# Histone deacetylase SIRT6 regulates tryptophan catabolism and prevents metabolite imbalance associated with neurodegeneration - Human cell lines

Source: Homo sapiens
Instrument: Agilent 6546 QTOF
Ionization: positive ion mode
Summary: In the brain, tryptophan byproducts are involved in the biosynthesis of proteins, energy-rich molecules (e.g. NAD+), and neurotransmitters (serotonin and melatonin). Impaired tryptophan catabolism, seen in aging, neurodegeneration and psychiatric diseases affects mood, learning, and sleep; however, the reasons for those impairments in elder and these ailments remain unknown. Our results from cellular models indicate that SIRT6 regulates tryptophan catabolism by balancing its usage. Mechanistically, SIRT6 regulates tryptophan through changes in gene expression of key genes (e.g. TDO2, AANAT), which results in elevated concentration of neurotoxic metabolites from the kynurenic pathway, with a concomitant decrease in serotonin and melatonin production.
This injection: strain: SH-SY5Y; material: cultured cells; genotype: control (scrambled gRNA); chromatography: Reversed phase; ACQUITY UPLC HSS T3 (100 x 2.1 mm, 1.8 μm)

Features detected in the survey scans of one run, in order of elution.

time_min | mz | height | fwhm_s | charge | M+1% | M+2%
2.60 | 416.046 | 1.9e4 | 5 | - | - | -
2.60 | 589.281 | 1.7e4 | 5 | - | - | -
2.60 | 192.024 | 1.5e4 | 56 | - | - | -
2.62 | 472.239 | 2.3e4 | 8 | - | - | -
2.62 | 247.074 | 1.8e4 | 5 | - | - | -
2.62 | 360.139 | 1.6e4 | 6 | - | - | -
2.64 | 233.149 | 1.0e5 | 5 | - | - | -
2.64 | 189.123 | 7.5e4 | 6 | - | - | -
2.64 | 134.045 | 4.6e4 | 58 | - | - | -
2.64 | 279.229 | 3.5e4 | 60 | 1 | 22 | -
2.64 | 382.121 | 2.8e4 | 8 | - | - | -
2.64 | 279.100 | 2.7e4 | 6 | - | - | -
2.64 | 329.181 | 1.8e4 | 5 | - | - | -
2.66 | 104.107 | 5.0e4 | 65 | - | - | -
2.66 | 203.081 | 4.5e4 | 6 | 1 | 23 | -
2.66 | 191.040 | 3.9e4 | 49 | - | - | -
2.66 | 256.820 | 3.1e4 | 39 | - | - | -
2.66 | 243.073 | 2.7e4 | 6 | - | - | -
2.66 | 184.058 | 2.2e4 | 6 | - | - | -
2.66 | 265.085 | 1.8e4 | 10 | - | - | -
2.66 | 206.893 | 1.8e4 | 39 | - | - | -
2.66 | 136.048 | 1.5e4 | 65 | - | - | -
2.68 | 218.981 | 6.5e4 | 5 | - | - | -
2.68 | 198.052 | 6.5e4 | 5 | - | - | -
2.68 | 170.081 | 5.7e4 | 18 | - | - | -
2.68 | 451.092 | 4.7e4 | 5 | - | - | -
2.68 | 383.026 | 4.4e4 | 5 | - | - | -
2.68 | 181.026 | 4.3e4 | 5 | - | - | -
2.68 | 338.117 | 2.9e4 | 6 | - | - | -
2.68 | 312.095 | 2.4e4 | 6 | - | - | -
2.68 | 247.115 | 2.4e4 | 6 | - | - | -
2.68 | 233.099 | 1.9e4 | 9 | - | - | -
2.68 | 241.058 | 1.8e4 | 5 | - | - | -
2.68 | 258.817 | 1.6e4 | 35 | - | - | -
2.68 | 112.037 | 1.6e4 | 68 | - | - | -
2.70 | 138.906 | 9.6e4 | 40 | - | - | -
2.70 | 296.121 | 8.7e4 | 6 | 1 | 15 | -
2.70 | 196.865 | 3.8e4 | 39 | - | - | -
2.70 | 198.862 | 3.7e4 | 39 | - | - | -
2.70 | 201.073 | 3.6e4 | 6 | - | - | -
2.70 | 274.139 | 2.8e4 | 5 | - | - | -
2.70 | 166.047 | 2.1e4 | 5 | - | - | -
2.70 | 156.138 | 1.8e4 | 6 | - | - | -
2.70 | 269.112 | 1.4e4 | 6 | - | - | -
2.72 | 326.145 | 6.1e4 | 6 | 1 | 15 | -
2.72 | 96.922 | 5.1e4 | 46 | - | - | -
2.72 | 263.095 | 4.0e4 | 5 | - | - | -
2.72 | 106.050 | 3.5e4 | 58 | - | - | -
2.72 | 144.064 | 3.4e4 | 9 | - | - | -
2.72 | 505.973 | 2.5e4 | 86 | - | - | -
2.72 | 137.071 | 2.3e4 | 48 | - | - | -
2.72 | 254.823 | 2.2e4 | 39 | - | - | -
2.72 | 314.779 | 1.6e4 | 38 | - | - | -
2.74 | 144.048 | 9.4e4 | 5 | - | - | -
2.74 | 265.111 | 2.9e4 | 46 | - | - | -
2.74 | 148.935 | 1.9e4 | 40 | - | - | -
2.74 | 298.114 | 1.8e4 | 5 | - | - | -
2.74 | 101.003 | 1.5e4 | 44 | - | - | -
2.76 | 210.076 | 2.6e4 | 6 | - | - | -
2.76 | 608.087 | 2.0e4 | 56 | - | - | -
2.79 | 140.903 | 6.6e4 | 40 | - | - | -
2.79 | 646.986 | 1.6e4 | 49 | - | - | -
2.81 | 82.945 | 9.1e4 | 53 | - | - | -
2.81 | 239.102 | 4.3e4 | 6 | - | - | -
2.81 | 271.086 | 4.1e4 | 14 | - | - | -
2.81 | 628.900 | 2.4e4 | 41 | 1 | 20 | -
2.81 | 169.047 | 2.0e4 | 6 | - | - | -
2.83 | 200.091 | 4.4e4 | 6 | - | - | -
2.83 | 218.102 | 2.5e4 | 8 | - | - | -
2.83 | 401.202 | 2.0e4 | 8 | - | - | -
2.83 | 262.066 | 1.9e4 | 6 | - | - | -
2.83 | 253.118 | 1.8e4 | 9 | - | - | -
2.83 | 337.080 | 1.5e4 | 6 | - | - | -
2.85 | 294.144 | 1.0e5 | 6 | 1 | 15 | -
2.85 | 241.079 | 6.9e4 | 8 | - | - | -
2.85 | 310.139 | 6.0e4 | 6 | 1 | 21 | -
2.85 | 372.083 | 4.1e4 | 6 | - | - | -
2.85 | 137.045 | 3.3e4 | 5 | - | - | -
2.85 | 175.086 | 2.7e4 | 6 | - | - | -
2.85 | 625.004 | 2.7e4 | 85 | - | - | -
2.85 | 173.128 | 2.7e4 | 5 | - | - | -
2.85 | 305.085 | 2.2e4 | 5 | - | - | -
2.85 | 283.103 | 2.2e4 | 6 | - | - | -
2.85 | 378.094 | 2.1e4 | 6 | - | - | -
2.85 | 106.026 | 2.1e4 | 59 | - | - | -
2.85 | 195.110 | 2.1e4 | 6 | - | - | -
2.85 | 316.126 | 2.0e4 | 5 | - | - | -
2.87 | 217.154 | 9.3e4 | 6 | - | - | -
2.87 | 688.155 | 3.9e4 | 6 | 1 | 26 | -
2.87 | 350.100 | 2.5e4 | 6 | - | - | -
2.87 | 232.154 | 1.6e4 | 6 | - | - | -
2.87 | 441.104 | 1.5e4 | 5 | - | - | -
2.89 | 378.132 | 4.7e4 | 6 | - | - | -
2.89 | 408.106 | 4.5e4 | 6 | 1 | 22 | -
2.89 | 710.137 | 3.3e4 | 8 | 1 | 29 | -
2.89 | 344.581 | 2.4e4 | 8 | 2 | 33 | -
2.89 | 618.872 | 1.7e4 | 55 | - | - | -
2.89 | 640.854 | 1.7e4 | 41 | - | - | -
2.89 | 732.118 | 1.6e4 | 8 | - | - | -
2.89 | 387.234 | 1.5e4 | 5 | - | - | -
2.91 | 247.112 | 2.2e4 | 6 | - | - | -
2.91 | 110.008 | 1.4e4 | 45 | - | - | -
2.93 | 250.093 | 7.5e4 | 6 | - | - | -
2.93 | 199.084 | 2.2e4 | 5 | - | - | -
2.93 | 229.154 | 2.0e4 | 6 | - | - | -
2.95 | 151.035 | 3.2e4 | 41 | - | - | -
2.95 | 362.155 | 2.0e4 | 8 | - | - | -
2.95 | 380.148 | 1.8e4 | 6 | - | - | -
2.95 | 429.245 | 1.7e4 | 6 | - | - | -
2.97 | 267.133 | 4.8e4 | 8 | 1 | 15 | -
2.97 | 577.245 | 3.6e4 | 6 | 1 | 27 | -
2.97 | 211.107 | 3.1e4 | 5 | - | - | -
2.97 | 230.138 | 2.8e4 | 5 | - | - | -
2.97 | 235.111 | 2.4e4 | 6 | - | - | -
2.97 | 508.105 | 1.8e4 | 8 | - | - | -
2.97 | 497.115 | 1.6e4 | 6 | 2 | 55 | -
2.99 | 186.112 | 1.0e5 | 6 | - | - | -
2.99 | 100.112 | 1.0e5 | 5 | - | - | -
2.99 | 269.110 | 9.1e4 | 8 | 1 | 13 | -
2.99 | 291.092 | 3.3e4 | 5 | - | - | -
2.99 | 313.074 | 1.6e4 | 6 | - | - | -
3.01 | 174.112 | 3.6e4 | 6 | - | - | -
3.04 | 143.068 | 2.8e4 | 5 | - | - | -
3.04 | 560.266 | 2.7e4 | 6 | - | - | -
3.04 | 280.960 | 2.4e4 | 44 | - | - | -
3.04 | 280.636 | 1.8e4 | 6 | - | - | -
3.04 | 146.154 | 1.6e4 | 6 | - | - | -
3.06 | 606.918 | 1.1e5 | 43 | - | - | -
3.06 | 164.037 | 1.0e5 | 6 | - | - | -
3.06 | 186.019 | 6.0e4 | 6 | - | - | -
3.06 | 262.164 | 5.6e4 | 6 | 1 | 14 | -
3.06 | 276.144 | 4.8e4 | 6 | 1 | 14 | -
3.06 | 125.986 | 2.8e4 | 43 | - | - | -
3.06 | 122.027 | 2.7e4 | 9 | - | - | -
3.06 | 208.001 | 2.4e4 | 6 | - | - | -
3.06 | 247.114 | 2.0e4 | 5 | - | - | -
3.06 | 334.154 | 1.8e4 | 8 | - | - | -
3.06 | 443.212 | 1.7e4 | 9 | - | - | -
3.06 | 121.974 | 1.6e4 | 46 | - | - | -
3.08 | 301.473 | 5.5e4 | 34 | 2 | 23 | -
3.08 | 297.107 | 5.1e4 | 8 | 1 | 19 | -
3.08 | 101.059 | 1.8e4 | 8 | - | - | -
3.10 | 90.976 | 9.1e4 | 38 | - | - | -
3.10 | 281.074 | 6.2e4 | 6 | - | - | -
3.10 | 127.050 | 5.0e4 | 6 | - | - | -
3.10 | 138.091 | 4.3e4 | 5 | - | - | -
3.10 | 373.208 | 2.7e4 | 8 | - | - | -
3.10 | 265.079 | 2.6e4 | 6 | - | - | -
3.10 | 578.922 | 2.4e4 | 43 | - | - | -
3.10 | 254.099 | 1.7e4 | 9 | - | - | -
3.12 | 216.030 | 1.2e5 | 8 | - | - | -
3.12 | 259.092 | 7.5e4 | 6 | - | - | -
3.12 | 238.012 | 4.9e4 | 6 | - | - | -
3.12 | 158.963 | 1.9e4 | 41 | - | - | -
3.14 | 311.123 | 4.1e4 | 8 | 1 | 19 | -
3.14 | 303.094 | 2.0e4 | 6 | - | - | -
3.14 | 607.921 | 1.9e4 | 41 | - | - | -
3.16 | 164.074 | 4.8e4 | 6 | - | - | -
3.16 | 178.107 | 4.1e4 | 6 | - | - | -
3.16 | 231.083 | 2.0e4 | 6 | - | - | -
3.18 | 328.138 | 9.5e4 | 8 | 1 | 20 | -
3.18 | 348.152 | 2.0e4 | 11 | 3 | 52 | -
3.18 | 84.081 | 1.9e4 | 8 | - | - | -
3.18 | 483.991 | 1.8e4 | 55 | - | - | -
3.18 | 215.048 | 1.8e4 | 6 | - | - | -
3.18 | 370.053 | 1.6e4 | 5 | - | - | -
3.18 | 350.120 | 1.6e4 | 6 | - | - | -
3.20 | 287.073 | 8.1e4 | 6 | - | - | -
3.20 | 338.097 | 7.1e4 | 11 | 1 | 13 | -
3.20 | 325.029 | 6.3e4 | 5 | 1 | 13 | -
3.20 | 144.102 | 6.1e4 | 6 | - | - | -
3.20 | 171.005 | 5.7e4 | 8 | - | - | -
3.20 | 319.010 | 5.4e4 | 5 | - | - | -
3.20 | 419.103 | 4.1e4 | 5 | - | - | -
3.20 | 421.092 | 3.3e4 | 5 | - | - | -
3.20 | 375.001 | 2.8e4 | 9 | - | - | -
3.20 | 368.993 | 2.6e4 | 8 | - | - | -
3.20 | 196.045 | 2.4e4 | 10 | - | - | -
3.20 | 485.060 | 1.9e4 | 5 | - | - | -
3.20 | 360.079 | 1.9e4 | 9 | - | - | -
3.20 | 551.006 | 1.7e4 | 6 | - | - | -
3.20 | 255.040 | 1.6e4 | 5 | - | - | -
3.20 | 110.034 | 1.6e4 | 9 | - | - | -
3.20 | 664.001 | 1.6e4 | 8 | - | - | -
3.20 | 403.229 | 1.5e4 | 5 | - | - | -
3.20 | 860.013 | 1.4e4 | 6 | - | - | -
3.22 | 192.987 | 9.1e4 | 6 | - | - | -
3.22 | 347.011 | 7.3e4 | 6 | 1 | 14 | -
3.22 | 227.995 | 7.3e4 | 8 | 1 | 11 | 25
3.22 | 287.061 | 7.2e4 | 6 | 1 | 24 | -
3.22 | 435.080 | 5.6e4 | 5 | - | - | -
3.22 | 507.043 | 5.3e4 | 8 | 1 | 25 | -
3.22 | 303.038 | 4.6e4 | 6 | - | - | -
3.22 | 380.148 | 4.5e4 | 6 | - | - | -
3.22 | 152.023 | 4.3e4 | 5 | - | - | -
3.22 | 684.007 | 4.2e4 | 9 | 1 | 21 | -
3.22 | 289.050 | 3.8e4 | 6 | - | - | -
3.22 | 714.937 | 3.5e4 | 8 | 1 | 35 | -
3.22 | 705.989 | 3.4e4 | 9 | 1 | 20 | -
3.22 | 106.515 | 3.4e4 | 8 | - | - | -
3.22 | 156.042 | 3.1e4 | 8 | - | - | -
3.22 | 529.024 | 2.9e4 | 8 | 1 | 24 | -
3.22 | 304.150 | 2.3e4 | 6 | 1 | 31 | -
3.22 | 457.062 | 2.2e4 | 5 | - | - | -
3.22 | 150.076 | 2.1e4 | 8 | - | - | -
3.22 | 276.180 | 2.1e4 | 6 | - | - | -
3.22 | 127.028 | 2.0e4 | 9 | - | - | -
3.22 | 203.012 | 1.9e4 | 9 | - | - | -
3.22 | 868.961 | 1.8e4 | 6 | - | - | -
3.22 | 116.050 | 1.8e4 | 6 | - | - | -
3.22 | 294.092 | 1.8e4 | 5 | - | - | -
3.22 | 708.950 | 1.7e4 | 9 | - | - | -
3.22 | 246.040 | 1.7e4 | 6 | - | - | -
3.22 | 144.034 | 1.7e4 | 6 | - | - | -
3.22 | 288.191 | 1.5e4 | 6 | - | - | -
3.22 | 197.078 | 1.5e4 | 8 | - | - | -
3.22 | 441.084 | 1.4e4 | 5 | - | - | -
3.22 | 668.944 | 1.4e4 | 6 | - | - | -
3.24 | 199.057 | 9.9e4 | 6 | - | - | -
3.24 | 367.149 | 8.2e4 | 6 | - | - | -
3.24 | 346.981 | 2.2e4 | 9 | - | - | -
3.24 | 727.971 | 1.8e4 | 10 | 1 | 28 | -
3.24 | 405.008 | 1.6e4 | 48 | - | - | -
3.24 | 432.959 | 1.5e4 | 10 | - | - | -
3.24 | 389.131 | 1.5e4 | 5 | - | - | -
3.24 | 490.213 | 1.4e4 | 8 | - | - | -
3.27 | 368.143 | 8.0e4 | 6 | 1 | 15 | -
3.27 | 279.100 | 4.8e4 | 6 | - | - | -
3.27 | 212.022 | 1.9e4 | 10 | - | - | -
3.27 | 274.164 | 1.8e4 | 5 | - | - | -
3.29 | 198.995 | 5.5e4 | 13 | - | - | -
3.29 | 234.972 | 4.6e4 | 13 | - | - | -
3.29 | 256.953 | 3.9e4 | 13 | - | - | -
3.29 | 217.154 | 3.3e4 | 5 | - | - | -
3.29 | 172.956 | 2.9e4 | 50 | - | - | -
3.29 | 346.160 | 2.7e4 | 6 | - | - | -
3.29 | 425.202 | 2.7e4 | 14 | 1 | 26 | -
3.29 | 236.969 | 1.5e4 | 11 | - | - | -
3.31 | 289.079 | 2.4e4 | 6 | 1 | 21 | -
3.31 | 279.133 | 2.1e4 | 6 | - | - | -
3.31 | 60.044 | 1.8e4 | 28 | - | - | -
3.31 | 376.171 | 1.6e4 | 8 | - | - | -
3.33 | 267.097 | 5.2e4 | 6 | - | - | -
3.33 | 161.018 | 4.6e4 | 6 | - | - | -
3.33 | 117.054 | 4.5e4 | 6 | - | - | -
3.33 | 61.039 | 3.1e4 | 28 | - | - | -
3.33 | 280.960 | 2.2e4 | 10 | - | - | -
3.33 | 216.626 | 2.0e4 | 5 | - | - | -
3.35 | 240.101 | 1.1e5 | 5 | 1 | 19 | -
3.35 | 606.919 | 9.6e4 | 10 | - | - | -
3.35 | 90.976 | 9.1e4 | 10 | - | - | -
3.35 | 81.520 | 8.2e4 | 11 | - | - | -
3.35 | 89.507 | 7.9e4 | 39 | - | - | -
3.35 | 73.532 | 5.3e4 | 11 | - | - | -
3.35 | 158.003 | 4.5e4 | 10 | - | - | -
3.35 | 138.906 | 4.2e4 | 8 | - | - | -
3.35 | 416.109 | 3.9e4 | 8 | 1 | 21 | -
3.35 | 262.164 | 3.8e4 | 5 | - | - | -
3.35 | 603.022 | 3.5e4 | 78 | 1 | 21 | -
3.35 | 573.947 | 3.1e4 | 29 | - | - | -
3.35 | 125.986 | 3.0e4 | 11 | - | - | -
3.35 | 140.903 | 2.7e4 | 6 | - | - | -
3.35 | 90.507 | 2.6e4 | 41 | - | - | -
3.35 | 61.007 | 2.3e4 | 9 | - | - | -
3.35 | 321.987 | 2.0e4 | 9 | - | - | -
3.35 | 628.900 | 1.8e4 | 8 | - | - | -
3.35 | 158.962 | 1.6e4 | 9 | - | - | -
3.35 | 208.100 | 1.6e4 | 5 | - | - | -
3.35 | 408.106 | 1.6e4 | 10 | - | - | -
3.35 | 82.026 | 1.4e4 | 28 | - | - | -
3.35 | 595.929 | 1.4e4 | 9 | - | - | -
3.37 | 421.174 | 3.1e4 | 5 | - | - | -
3.37 | 338.132 | 2.5e4 | 9 | - | - | -
3.37 | 174.112 | 1.6e4 | 8 | - | - | -
3.39 | 367.197 | 6.9e4 | 10 | 1 | 22 | 16
3.39 | 219.134 | 6.4e4 | 5 | - | - | -
3.39 | 153.138 | 4.2e4 | 6 | - | - | -
3.39 | 316.150 | 2.4e4 | 6 | - | - | -
3.41 | 243.170 | 5.8e4 | 5 | - | - | -
3.41 | 449.223 | 4.4e4 | 6 | - | - | -
3.41 | 481.228 | 2.3e4 | 5 | - | - | -
3.41 | 234.061 | 1.5e4 | 13 | - | - | -
3.41 | 241.116 | 1.4e4 | 5 | - | - | -
3.41 | 747.974 | 1.4e4 | 18 | - | - | -
3.43 | 77.038 | 8.5e4 | 10 | - | - | -
3.43 | 289.090 | 8.3e4 | 5 | - | - | -
3.43 | 282.142 | 7.3e4 | 5 | - | - | -
3.43 | 195.122 | 7.0e4 | 8 | - | - | -
3.43 | 829.190 | 5.2e4 | 8 | 1 | 45 | 38
3.43 | 746.119 | 4.4e4 | 13 | 1 | 28 | -
3.43 | 166.313 | 4.3e4 | 8 | 3 | 25 | -
3.43 | 166.368 | 4.0e4 | 10 | 3 | 28 | -
3.43 | 471.205 | 3.7e4 | 6 | - | - | -
3.43 | 375.128 | 3.7e4 | 9 | 1 | 23 | -
3.43 | 166.323 | 3.6e4 | 8 | 3 | 30 | -
3.43 | 166.351 | 3.5e4 | 11 | - | - | -
3.43 | 166.848 | 2.8e4 | 10 | - | - | -
3.43 | 166.864 | 2.8e4 | 9 | - | - | -
3.43 | 258.110 | 2.6e4 | 19 | - | - | -
3.43 | 454.169 | 2.5e4 | 5 | - | - | -
3.43 | 739.026 | 2.4e4 | 13 | 1 | 30 | -
3.43 | 556.172 | 1.9e4 | 9 | 1 | 32 | -
3.43 | 166.759 | 1.9e4 | 9 | - | - | -
3.43 | 166.784 | 1.8e4 | 6 | - | - | -
3.43 | 166.713 | 1.8e4 | 8 | - | - | -
3.43 | 433.087 | 1.8e4 | 13 | - | - | -
3.43 | 166.608 | 1.5e4 | 9 | - | - | -
3.43 | 119.073 | 1.5e4 | 10 | - | - | -
3.43 | 166.692 | 1.5e4 | 9 | - | - | -
3.43 | 540.194 | 1.4e4 | 10 | 1 | 42 | -
3.45 | 642.129 | 1.1e5 | 8 | 1 | 42 | 40
3.45 | 771.231 | 6.7e4 | 8 | 1 | 39 | 11
3.45 | 534.190 | 5.6e4 | 9 | 1 | 27 | -
3.45 | 455.069 | 5.6e4 | 9 | 1 | 23 | 38
3.45 | 148.079 | 4.5e4 | 56 | - | - | -
3.45 | 166.334 | 4.5e4 | 10 | - | - | -
3.45 | 166.317 | 4.3e4 | 9 | - | - | -
3.45 | 518.212 | 4.1e4 | 9 | 1 | 48 | 26
3.45 | 550.162 | 3.7e4 | 8 | 1 | 37 | 30
3.45 | 700.088 | 3.5e4 | 8 | 1 | 50 | 63
3.45 | 613.152 | 3.4e4 | 9 | 2 | 61 | -
3.45 | 246.144 | 3.4e4 | 6 | - | - | -
3.45 | 166.403 | 3.3e4 | 10 | - | - | -
3.45 | 572.144 | 3.3e4 | 9 | 1 | 35 | 22
3.45 | 121.077 | 3.3e4 | 10 | - | - | -
3.45 | 685.280 | 3.3e4 | 9 | 1 | 41 | -
3.45 | 166.887 | 3.2e4 | 9 | - | - | -
3.45 | 166.857 | 3.0e4 | 6 | - | - | -
3.45 | 166.881 | 3.0e4 | 9 | - | - | -
3.45 | 166.842 | 2.9e4 | 8 | - | - | -
3.45 | 297.180 | 2.8e4 | 10 | - | - | -
3.45 | 189.081 | 2.5e4 | 9 | - | - | -
3.45 | 935.034 | 2.5e4 | 10 | 1 | 44 | -
3.45 | 773.166 | 2.5e4 | 10 | - | - | -
3.45 | 166.818 | 2.5e4 | 6 | - | - | -
3.45 | 166.831 | 2.5e4 | 9 | - | - | -
3.45 | 93.070 | 2.5e4 | 10 | - | - | -
3.45 | 166.801 | 2.4e4 | 10 | - | - | -
3.45 | 105.070 | 2.4e4 | 10 | - | - | -
3.45 | 887.148 | 2.3e4 | 8 | 1 | 48 | 89
3.45 | 166.789 | 2.2e4 | 8 | - | - | -
3.45 | 649.070 | 2.2e4 | 10 | - | - | -
3.45 | 168.074 | 2.1e4 | 8 | - | - | -
3.45 | 167.340 | 1.9e4 | 10 | - | - | -
3.45 | 707.263 | 1.9e4 | 9 | 1 | 49 | -
3.45 | 168.053 | 1.9e4 | 6 | - | - | -
3.45 | 166.765 | 1.8e4 | 10 | - | - | -
3.45 | 167.373 | 1.8e4 | 9 | - | - | -
3.45 | 166.573 | 1.7e4 | 11 | - | - | -
3.45 | 513.027 | 1.7e4 | 9 | - | - | -
3.45 | 166.560 | 1.7e4 | 9 | - | - | -
3.45 | 166.726 | 1.6e4 | 9 | - | - | -
3.45 | 717.044 | 1.6e4 | 11 | - | - | -
3.45 | 490.640 | 1.6e4 | 6 | 2 | 53 | -
3.45 | 268.126 | 1.6e4 | 5 | - | - | -
3.45 | 166.643 | 1.5e4 | 8 | - | - | -
3.45 | 166.524 | 1.5e4 | 11 | - | - | -
3.45 | 584.672 | 1.5e4 | 6 | - | - | -
3.45 | 761.206 | 1.5e4 | 6 | - | - | -
3.45 | 594.127 | 1.5e4 | 8 | - | - | -
3.45 | 166.540 | 1.4e4 | 11 | - | - | -
3.45 | 168.004 | 1.4e4 | 6 | - | - | -
3.45 | 166.677 | 1.4e4 | 9 | - | - | -
3.47 | 891.071 | 4.8e4 | 11 | 1 | 45 | 13
3.47 | 913.053 | 3.3e4 | 10 | 1 | 42 | -
3.47 | 166.876 | 2.9e4 | 9 | - | - | -
3.47 | 387.121 | 2.7e4 | 5 | - | - | -
3.47 | 166.813 | 2.3e4 | 9 | - | - | -
3.47 | 244.025 | 2.1e4 | 6 | - | - | -
3.47 | 185.032 | 2.1e4 | 14 | - | - | -
3.47 | 266.010 | 1.8e4 | 11 | - | - | -
3.47 | 250.038 | 1.7e4 | 11 | - | - | -
3.47 | 121.065 | 1.7e4 | 11 | - | - | -
3.47 | 166.471 | 1.4e4 | 11 | - | - | -
3.50 | 166.979 | 4.4e4 | 9 | - | - | -
3.50 | 226.024 | 2.5e4 | 15 | - | - | -
3.50 | 166.438 | 2.4e4 | 10 | - | - | -
3.50 | 421.060 | 2.2e4 | 11 | 1 | 27 | 37
3.50 | 166.385 | 2.0e4 | 11 | - | - | -
3.50 | 166.454 | 2.0e4 | 11 | - | - | -
3.50 | 147.112 | 1.8e4 | 11 | - | - | -
3.50 | 166.488 | 1.7e4 | 11 | - | - | -
3.52 | 146.165 | 3.7e4 | 38 | - | - | -
3.52 | 368.131 | 1.5e4 | 13 | - | - | -
3.54 | 725.992 | 4.3e4 | 15 | 1 | 34 | -
3.54 | 203.139 | 3.0e4 | 9 | - | - | -
3.54 | 287.136 | 2.5e4 | 5 | - | - | -
3.54 | 280.129 | 2.2e4 | 9 | - | - | -
3.54 | 774.156 | 2.1e4 | 6 | - | - | -
3.54 | 134.096 | 2.0e4 | 15 | - | - | -
3.56 | 138.031 | 8.7e4 | 6 | - | - | -
3.56 | 101.072 | 3.2e4 | 6 | - | - | -
3.56 | 275.042 | 2.5e4 | 5 | - | - | -
3.56 | 101.086 | 2.2e4 | 6 | - | - | -
3.58 | 231.170 | 4.3e4 | 8 | - | - | -
3.58 | 416.155 | 4.2e4 | 5 | - | - | -
3.58 | 281.050 | 3.8e4 | 6 | 1 | 20 | -
3.58 | 163.084 | 3.2e4 | 8 | - | - | -
3.58 | 476.228 | 2.6e4 | 9 | 1 | 25 | -
3.58 | 123.069 | 2.2e4 | 8 | - | - | -
